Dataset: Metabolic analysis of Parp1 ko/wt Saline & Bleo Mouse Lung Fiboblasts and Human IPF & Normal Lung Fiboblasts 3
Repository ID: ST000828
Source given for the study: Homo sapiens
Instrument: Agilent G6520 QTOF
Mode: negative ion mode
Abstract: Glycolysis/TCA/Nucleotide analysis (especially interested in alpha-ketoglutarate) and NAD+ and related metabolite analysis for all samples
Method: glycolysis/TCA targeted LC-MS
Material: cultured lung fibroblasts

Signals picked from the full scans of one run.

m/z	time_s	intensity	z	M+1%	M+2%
281.247	1709	1.2e3	-	-	-
235.180	1712	2.1e3	-	-	-
217.002	1717	3.4e3	-	-	-
336.895	1722	1.2e3	-	-	-
330.918	1723	1.4e3	-	-	-
281.245	1723	1.3e3	-	-	-
208.070	1725	1.1e3	-	-	-
284.267	1728	1.1e3	-	-	-
312.906	1729	1.6e3	-	-	-
1031.015	1729	1.3e3	-	-	-
281.248	1730	1.2e3	-	-	-
121.032	1730	1.1e3	-	-	-
249.033	1731	3.2e3	-	-	-
827.985	1738	2.0e3	-	-	-
253.216	1746	1.3e3	-	-	-
143.107	1748	1.1e3	-	-	-
171.135	1755	1.1e3	-	-	-
249.032	1756	3.5e3	-	-	-
248.042	1756	1.4e3	-	-	-
284.269	1759	1.3e3	-	-	-
116.970	1772	1.2e3	-	-	-
253.215	1775	1.1e3	-	-	-
248.039	1778	1.1e3	-	-	-
288.908	1780	1.2e3	-	-	-
263.053	1786	1.1e3	-	-	-
258.922	1787	1.8e3	-	-	-
227.201	1788	1.4e3	-	-	-
281.246	1796	1.4e3	-	-	-
856.979	1799	1.3e3	-	-	-
312.906	1801	1.5e3	-	-	-
194.905	1807	1.8e3	-	-	-
208.069	1808	1.5e3	-	-	-
312.907	1809	1.4e3	-	-	-
293.177	1814	1.7e3	-	-	-
284.268	1819	1.5e3	-	-	-
286.909	1821	2.3e3	-	-	-
176.044	1821	2.0e3	-	-	-
207.069	1823	8.6e3	-	-	-
241.216	1825	1.8e3	-	-	-
755.983	1827	1.5e3	-	-	-
330.916	1829	1.2e3	-	-	-
281.247	1836	1.2e3	-	-	-
208.072	1837	1.2e3	-	-	-
249.032	1839	4.0e3	-	-	-
171.137	1841	1.7e3	-	-	-
241.218	1843	1.3e3	-	-	-
435.082	1844	1.1e3	-	-	-
261.057	1846	3.3e3	-	-	-
227.201	1846	1.4e3	-	-	-
208.071	1854	1.4e3	-	-	-
263.051	1864	1.2e3	-	-	-
248.043	1865	1.3e3	-	-	-
281.249	1865	1.2e3	-	-	-
171.138	1869	1.4e3	-	-	-
176.986	1869	1.1e3	-	-	-
330.919	1869	1.4e3	-	-	-
134.894	1875	1.7e3	-	-	-
171.135	1877	1.3e3	-	-	-
253.216	1878	1.2e3	-	-	-
194.908	1882	1.3e3	-	-	-
330.917	1888	1.2e3	-	-	-
285.100	1891	2.7e3	-	-	-
435.082	1893	1.3e3	-	-	-
281.247	1904	1.4e3	-	-	-
249.032	1913	3.9e3	-	-	-
248.044	1915	1.1e3	-	-	-
171.138	1916	1.8e3	-	-	-
248.042	1916	1.2e3	-	-	-
780.026	1920	1.1e3	-	-	-
151.055	1924	1.3e3	-	-	-
941.002	1924	1.1e3	-	-	-
248.045	1928	1.1e3	-	-	-
129.091	1929	1.1e3	-	-	-
263.052	1931	1.3e3	-	-	-
248.040	1931	1.2e3	-	-	-
330.918	1931	1.2e3	-	-	-
281.250	1939	1.2e3	-	-	-
207.067	1940	7.9e3	-	-	-
780.027	1940	1.1e3	-	-	-
193.053	1946	2.2e3	-	-	-
258.920	1953	2.3e3	-	-	-
208.071	1955	1.6e3	-	-	-
121.033	1959	1.1e3	-	-	-
281.247	1962	1.4e3	-	-	-
176.045	1964	1.6e3	-	-	-
253.216	1964	1.2e3	-	-	-
217.003	1973	3.0e3	-	-	-
263.051	1974	1.1e3	-	-	-
227.200	1976	1.4e3	-	-	-
176.044	1985	1.9e3	-	-	-
171.136	1985	1.6e3	-	-	-
217.001	1986	2.8e3	-	-	-
121.031	1986	1.1e3	-	-	-
330.921	1992	1.2e3	-	-	-
258.921	1993	1.7e3	-	-	-
248.042	1996	1.5e3	-	-	-
235.180	1997	1.2e3	-	-	-
249.034	2001	4.0e3	-	-	-
330.918	2002	1.2e3	-	-	-
435.082	2008	1.1e3	-	-	-
194.905	2010	1.4e3	-	-	-
263.053	2011	1.1e3	-	-	-
193.053	2014	1.7e3	-	-	-
286.912	2022	1.4e3	-	-	-
311.168	2026	1.2e3	-	-	-
235.180	2034	1.2e3	-	-	-
263.050	2039	1.2e3	-	-	-
193.054	2041	1.8e3	-	-	-
258.920	2042	2.0e3	-	-	-
176.044	2042	1.6e3	-	-	-
121.034	2044	1.2e3	-	-	-
305.018	2045	1.3e3	-	-	-
194.906	2045	1.1e3	-	-	-
263.053	2046	1.1e3	-	-	-
194.905	2048	1.3e3	-	-	-
330.918	2062	1.3e3	-	-	-
1031.014	2063	1.1e3	-	-	-
305.020	2072	1.5e3	-	-	-
935.957	2072	1.2e3	-	-	-
312.905	2078	1.1e3	-	-	-
